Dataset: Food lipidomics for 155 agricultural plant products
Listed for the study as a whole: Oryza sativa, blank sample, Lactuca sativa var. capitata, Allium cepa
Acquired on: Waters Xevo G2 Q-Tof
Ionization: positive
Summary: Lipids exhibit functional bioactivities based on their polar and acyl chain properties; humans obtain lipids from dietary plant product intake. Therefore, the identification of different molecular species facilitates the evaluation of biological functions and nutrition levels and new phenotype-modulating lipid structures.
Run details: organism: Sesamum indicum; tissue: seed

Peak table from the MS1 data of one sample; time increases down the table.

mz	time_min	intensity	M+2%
477.375	6.89	5.7e2	-
478.363	6.89	5.7e2	-
433.323	6.89	3.8e2	-
935.719	6.90	1.3e3	-
151.101	6.90	7.1e2	-
934.795	6.90	5.8e2	-
371.308	6.91	8.4e2	-
936.814	6.91	8.0e2	-
273.259	6.91	7.8e2	-
909.697	6.91	7.2e2	-
958.793	6.91	7.1e2	-
444.411	6.91	4.5e2	-
877.760	6.91	3.9e2	-
171.152	6.93	1.4e3	-
891.751	6.93	1.0e3	-
894.731	6.93	1.0e3	-
853.729	6.93	8.6e2	-
163.133	6.93	4.8e2	-
921.734	6.95	6.0e2	-
1004.834	6.96	6.3e2	-
909.683	6.96	6.2e2	-
517.289	6.97	7.4e2	-
954.803	6.97	6.9e2	-
860.721	6.97	4.4e2	-
914.658	6.97	4.1e2	-
151.094	6.98	8.4e2	-
393.291	6.98	5.1e2	-
896.771	6.98	4.3e2	-
1030.855	6.98	3.7e2	-
400.347	6.98	3.7e2	-
428.375	6.99	5.4e2	-
429.391	6.99	4.9e2	-
139.047	6.99	4.4e2	-
905.809	6.99	4.0e2	-
157.094	6.99	3.9e2	-
708.646	7.00	8.1e2	-
956.836	7.00	6.0e2	-
125.929	7.00	4.3e2	-
199.164	7.00	4.0e2	-
151.097	7.01	9.6e2	-
